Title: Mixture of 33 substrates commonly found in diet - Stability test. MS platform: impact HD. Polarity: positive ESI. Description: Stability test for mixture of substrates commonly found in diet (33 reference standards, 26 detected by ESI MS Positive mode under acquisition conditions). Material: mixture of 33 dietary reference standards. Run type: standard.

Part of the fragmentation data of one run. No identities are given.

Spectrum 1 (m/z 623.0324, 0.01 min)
mz <- c(287.9479, 289.9430, 291.9409, 331.9544, 351.9618, 353.9544, 393.9700, 395.9676, 413.9776, 415.9724, 455.9877, 457.9831, 475.9937, 477.9898, 478.9880, 540.0066, 541.0081, 558.0174, 623.0317)
intensity <- c(4, 5, 3, 9, 7, 4, 19, 4, 14, 13, 17, 5, 18, 33, 3, 84, 10, 30, 100)

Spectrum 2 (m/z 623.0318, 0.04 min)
mz <- c(287.9483, 289.9442, 290.9287, 291.9403, 329.9571, 331.9550, 351.9611, 393.9714, 413.9766, 415.9731, 455.9858, 457.9818, 475.9941, 477.9899, 540.0063, 541.0082, 558.0168, 623.0319)
intensity <- c(4, 6, 4, 4, 4, 8, 8, 19, 13, 13, 16, 6, 17, 32, 88, 9, 32, 100)

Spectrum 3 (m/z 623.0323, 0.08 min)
mz <- c(269.9375, 289.9450, 329.9584, 331.9547, 333.9501, 351.9612, 353.9580, 373.9655, 393.9717, 413.9774, 415.9735, 455.9878, 457.9832, 475.9934, 477.9892, 540.0057, 541.0093, 558.0172, 623.0323)
intensity <- c(4, 5, 4, 8, 3, 6, 5, 3, 18, 12, 12, 15, 5, 19, 33, 86, 10, 31, 100)

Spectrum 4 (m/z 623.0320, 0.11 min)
mz <- c(289.9437, 291.9384, 329.9601, 331.9546, 351.9610, 353.9560, 373.9674, 393.9714, 395.9669, 413.9771, 415.9725, 455.9879, 457.9851, 475.9947, 477.9885, 478.9902, 540.0065, 541.0079, 558.0171, 559.0204, 623.0324)
intensity <- c(5, 4, 3, 8, 6, 4, 4, 18, 4, 11, 12, 16, 5, 19, 33, 4, 86, 9, 32, 4, 100)

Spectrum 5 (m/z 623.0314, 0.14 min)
mz <- c(289.9435, 331.9540, 351.9609, 353.9560, 393.9711, 413.9771, 415.9732, 455.9880, 457.9838, 475.9945, 477.9897, 540.0057, 541.0083, 558.0173, 623.0322)
intensity <- c(5, 8, 7, 4, 14, 10, 11, 16, 5, 21, 33, 82, 9, 31, 100)

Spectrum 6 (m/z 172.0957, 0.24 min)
mz <- c(102.0374, 113.0731, 129.0484)
intensity <- c(83, 58, 100)

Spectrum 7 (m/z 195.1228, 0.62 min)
mz <- c(72.0821, 98.0608, 110.0721, 128.0495, 131.0625, 132.9584, 138.0685, 139.0737, 145.0785, 150.9698, 157.0767, 174.9781, 182.0728, 184.0754)
intensity <- c(5, 6, 4, 5, 4, 5, 22, 7, 3, 11, 9, 3, 4, 100)

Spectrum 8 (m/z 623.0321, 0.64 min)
mz <- c(289.9453, 329.9589, 331.9552, 351.9625, 353.9552, 393.9705, 413.9768, 415.9720, 455.9887, 457.9850, 475.9934, 477.9899, 540.0063, 541.0098, 558.0164, 623.0324)
intensity <- c(5, 4, 9, 7, 5, 13, 10, 12, 13, 4, 18, 29, 82, 9, 26, 100)

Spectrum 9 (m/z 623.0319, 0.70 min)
mz <- c(289.9420, 329.9586, 331.9535, 351.9602, 393.9713, 413.9774, 415.9737, 455.9894, 457.9847, 475.9931, 477.9893, 540.0057, 541.0099, 558.0162, 559.0211, 623.0325)
intensity <- c(5, 4, 8, 9, 15, 12, 11, 15, 5, 17, 33, 85, 9, 33, 4, 100)

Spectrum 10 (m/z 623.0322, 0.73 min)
mz <- c(289.9425, 291.9403, 329.9591, 331.9539, 351.9597, 353.9552, 393.9721, 413.9770, 415.9737, 455.9886, 457.9858, 475.9932, 477.9886, 540.0060, 541.0093, 558.0178, 623.0319)
intensity <- c(6, 4, 4, 7, 10, 4, 16, 12, 14, 17, 5, 20, 34, 84, 8, 30, 100)

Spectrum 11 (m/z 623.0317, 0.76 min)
mz <- c(289.9441, 331.9539, 351.9608, 353.9568, 393.9720, 413.9792, 415.9731, 455.9872, 457.9818, 475.9950, 477.9897, 478.9886, 540.0058, 541.0094, 558.0165, 623.0320)
intensity <- c(4, 8, 6, 4, 16, 12, 11, 16, 5, 20, 34, 4, 85, 11, 33, 100)

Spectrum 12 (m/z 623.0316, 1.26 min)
mz <- c(289.9446, 331.9544, 351.9608, 353.9564, 393.9712, 413.9784, 415.9702, 455.9877, 457.9834, 475.9941, 477.9892, 478.9878, 540.0062, 541.0075, 558.0178, 623.0324)
intensity <- c(5, 8, 6, 4, 18, 10, 12, 16, 6, 19, 35, 4, 81, 9, 30, 100)

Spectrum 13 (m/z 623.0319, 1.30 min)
mz <- c(289.9438, 331.9527, 351.9598, 353.9556, 393.9719, 413.9768, 415.9726, 455.9874, 457.9835, 475.9943, 477.9895, 478.9889, 540.0067, 541.0077, 558.0156, 559.0178, 623.0321)
intensity <- c(5, 7, 6, 4, 15, 11, 11, 14, 4, 18, 30, 4, 78, 9, 30, 4, 100)

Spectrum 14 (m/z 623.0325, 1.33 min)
mz <- c(289.9431, 329.9584, 331.9547, 351.9604, 393.9720, 395.9682, 413.9775, 415.9715, 455.9869, 457.9874, 475.9944, 477.9900, 478.9910, 540.0061, 541.0090, 558.0169, 623.0322)
intensity <- c(6, 4, 8, 7, 18, 4, 10, 13, 16, 5, 21, 33, 4, 84, 11, 32, 100)

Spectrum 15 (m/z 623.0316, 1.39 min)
mz <- c(289.9438, 291.9396, 331.9540, 351.9616, 353.9562, 373.9662, 393.9710, 413.9765, 415.9736, 455.9864, 457.9844, 475.9939, 477.9891, 478.9915, 540.0059, 541.0067, 558.0165, 623.0323)
intensity <- c(6, 3, 8, 8, 4, 4, 16, 12, 12, 17, 6, 19, 33, 4, 87, 10, 32, 100)

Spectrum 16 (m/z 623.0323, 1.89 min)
mz <- c(289.9443, 291.9395, 329.9589, 331.9540, 351.9611, 353.9575, 393.9712, 413.9776, 415.9745, 455.9889, 457.9847, 475.9944, 477.9891, 478.9897, 540.0061, 541.0099, 558.0163, 559.0185, 623.0325)
intensity <- c(6, 4, 4, 11, 9, 4, 18, 14, 13, 16, 5, 21, 36, 4, 88, 9, 33, 3, 100)

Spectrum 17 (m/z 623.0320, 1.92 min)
mz <- c(125.9917, 287.9488, 289.9424, 331.9549, 351.9603, 353.9571, 373.9642, 393.9718, 395.9690, 413.9774, 415.9740, 455.9870, 457.9846, 475.9935, 477.9900, 540.0067, 541.0095, 558.0179, 623.0331)
intensity <- c(4, 4, 5, 7, 7, 4, 4, 15, 4, 14, 12, 16, 5, 19, 33, 87, 11, 29, 100)

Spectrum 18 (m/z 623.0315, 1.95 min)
mz <- c(289.9444, 331.9542, 351.9616, 353.9568, 393.9708, 395.9676, 413.9771, 415.9717, 455.9872, 457.9842, 475.9933, 477.9897, 478.9907, 540.0060, 541.0102, 558.0167, 559.0189, 623.0327)
intensity <- c(6, 9, 6, 4, 14, 4, 13, 12, 15, 5, 18, 32, 4, 89, 9, 33, 4, 100)

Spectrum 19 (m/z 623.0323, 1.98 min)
mz <- c(287.9488, 289.9441, 331.9545, 351.9612, 353.9563, 393.9713, 395.9641, 413.9763, 415.9721, 455.9878, 457.9828, 475.9930, 477.9893, 478.9880, 540.0056, 541.0103, 558.0170, 559.0193, 623.0317)
intensity <- c(4, 6, 9, 7, 4, 20, 5, 12, 13, 17, 6, 20, 36, 4, 96, 11, 34, 5, 100)

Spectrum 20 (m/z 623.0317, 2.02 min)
mz <- c(289.9442, 291.9404, 331.9542, 351.9606, 353.9551, 393.9709, 413.9775, 415.9723, 455.9880, 457.9857, 475.9935, 477.9887, 540.0060, 541.0071, 558.0167, 559.0213, 623.0323)
intensity <- c(4, 4, 8, 7, 5, 15, 9, 9, 14, 4, 16, 33, 75, 8, 28, 4, 100)

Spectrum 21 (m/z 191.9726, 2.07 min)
mz <- c(83.0617, 109.0412, 110.0724, 123.0433, 138.0670)
intensity <- c(12, 5, 31, 8, 100)

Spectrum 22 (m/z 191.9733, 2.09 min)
mz <- c(83.0616, 110.0722, 123.0448, 138.0669)
intensity <- c(5, 24, 8, 100)

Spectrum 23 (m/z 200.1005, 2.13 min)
mz <- c(131.0610, 156.0554, 157.0641, 158.0714, 174.9791, 182.0731, 183.0672, 184.0751, 185.0774, 200.1018)
intensity <- c(6, 3, 14, 5, 5, 5, 3, 100, 12, 14)

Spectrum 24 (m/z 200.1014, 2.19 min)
mz <- c(131.0625, 142.0510, 156.0651, 157.0670, 158.0736, 182.0741, 184.0750, 185.0774, 186.0800, 200.1016)
intensity <- c(7, 3, 3, 12, 6, 3, 100, 16, 3, 14)

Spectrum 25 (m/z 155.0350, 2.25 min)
mz <- c(63.9998, 68.9989, 79.0224, 80.0243, 127.0363, 153.0208, 155.0346)
intensity <- c(9, 6, 100, 4, 5, 4, 14)

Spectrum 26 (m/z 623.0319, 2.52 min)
mz <- c(287.9453, 289.9448, 317.0658, 331.9542, 351.9619, 353.9572, 393.9706, 413.9771, 415.9738, 455.9865, 457.9823, 475.9935, 477.9903, 478.9910, 540.0063, 541.0090, 558.0164, 623.0311)
intensity <- c(4, 5, 4, 9, 7, 4, 15, 10, 10, 15, 5, 18, 28, 3, 75, 8, 27, 100)

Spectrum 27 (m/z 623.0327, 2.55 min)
mz <- c(289.9441, 291.9393, 317.0659, 331.9539, 351.9606, 353.9566, 393.9706, 395.9666, 413.9775, 415.9729, 455.9878, 457.9835, 475.9946, 477.9904, 540.0064, 541.0070, 558.0155, 559.0203, 623.0319)
intensity <- c(5, 4, 4, 9, 7, 4, 15, 4, 12, 11, 17, 5, 16, 32, 81, 9, 27, 4, 100)

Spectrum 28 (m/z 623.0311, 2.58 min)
mz <- c(269.9375, 289.9443, 317.0676, 331.9538, 351.9598, 353.9544, 393.9704, 395.9641, 413.9774, 415.9737, 455.9876, 457.9828, 475.9939, 477.9899, 540.0063, 541.0097, 558.0166, 559.0184, 623.0331)
intensity <- c(4, 4, 6, 11, 6, 4, 15, 4, 11, 11, 15, 5, 18, 30, 85, 10, 31, 4, 100)

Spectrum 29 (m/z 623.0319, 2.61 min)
mz <- c(289.9437, 331.9545, 351.9589, 393.9711, 413.9766, 415.9723, 455.9865, 457.9825, 475.9936, 477.9907, 478.9903, 540.0063, 541.0087, 558.0170, 623.0320)
intensity <- c(4, 8, 6, 14, 10, 11, 13, 4, 18, 30, 4, 80, 9, 29, 100)

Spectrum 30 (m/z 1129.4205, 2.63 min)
mz <- c(377.1475, 378.1506, 399.1277, 400.1309, 401.1346, 415.1048, 505.0955)
intensity <- c(55, 9, 100, 13, 6, 6, 5)

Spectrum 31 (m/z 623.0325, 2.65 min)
mz <- c(289.9445, 291.9383, 331.9545, 351.9625, 353.9557, 393.9730, 413.9772, 415.9738, 455.9878, 457.9828, 475.9955, 477.9891, 540.0060, 541.0091, 558.0161, 559.0204, 623.0316)
intensity <- c(5, 4, 8, 7, 4, 18, 9, 10, 17, 4, 17, 30, 80, 9, 29, 4, 100)

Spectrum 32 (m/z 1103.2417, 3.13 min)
mz <- c(163.0398, 164.0432, 185.0230, 221.0427, 383.0745, 384.0784, 385.0829)
intensity <- c(17, 4, 7, 11, 100, 19, 3)

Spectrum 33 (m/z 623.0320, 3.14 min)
mz <- c(289.9440, 331.9541, 351.9618, 353.9574, 391.9777, 393.9719, 395.9682, 413.9771, 415.9730, 455.9873, 457.9842, 475.9940, 477.9910, 478.9914, 540.0062, 541.0099, 558.0169, 623.0331)
intensity <- c(5, 7, 6, 5, 4, 17, 4, 12, 12, 17, 6, 19, 33, 4, 86, 9, 31, 100)

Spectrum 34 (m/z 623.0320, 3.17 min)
mz <- c(289.9442, 329.9576, 331.9543, 351.9591, 353.9560, 393.9701, 413.9773, 415.9724, 455.9893, 457.9829, 475.9927, 477.9899, 478.9920, 540.0063, 541.0087, 558.0161, 623.0323)
intensity <- c(6, 4, 10, 6, 4, 15, 15, 13, 15, 5, 21, 34, 4, 85, 10, 31, 100)

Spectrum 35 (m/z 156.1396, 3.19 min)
mz <- c(64.0001, 72.9397, 79.0228, 90.9493)
intensity <- c(15, 4, 100, 10)

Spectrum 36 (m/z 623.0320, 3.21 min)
mz <- c(289.9458, 331.9546, 351.9600, 353.9553, 393.9715, 413.9779, 415.9750, 455.9887, 457.9861, 475.9940, 477.9898, 540.0057, 541.0078, 558.0171, 559.0229, 623.0328)
intensity <- c(4, 10, 5, 4, 18, 11, 8, 14, 4, 17, 29, 77, 8, 27, 4, 100)

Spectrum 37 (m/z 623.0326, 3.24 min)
mz <- c(289.9445, 291.9391, 331.9548, 351.9617, 353.9571, 393.9712, 413.9783, 415.9726, 455.9866, 457.9827, 475.9929, 477.9901, 478.9845, 540.0059, 541.0078, 558.0167, 559.0201, 623.0324)
intensity <- c(5, 4, 7, 5, 4, 14, 11, 10, 15, 4, 16, 31, 4, 76, 8, 29, 4, 100)

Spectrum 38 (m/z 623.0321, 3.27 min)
mz <- c(289.9450, 331.9543, 351.9605, 353.9535, 393.9717, 413.9767, 415.9719, 455.9895, 457.9813, 475.9944, 477.9895, 540.0061, 541.0093, 558.0158, 559.0190, 623.0317)
intensity <- c(4, 8, 6, 4, 18, 11, 12, 13, 5, 17, 29, 82, 9, 33, 5, 100)

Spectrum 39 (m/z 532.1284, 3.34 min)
mz <- c(257.0813, 258.0836, 277.0482, 279.0636, 280.0671)
intensity <- c(45, 6, 11, 100, 14)

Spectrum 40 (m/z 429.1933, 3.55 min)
mz <- c(117.0377, 143.0508, 145.0287, 149.0604, 177.0547, 178.0574, 205.0867, 206.0898, 224.1061, 225.1143, 226.1189, 414.1677, 415.1759, 429.1922)
intensity <- c(5, 6, 43, 8, 80, 18, 51, 6, 10, 86, 10, 27, 6, 100)
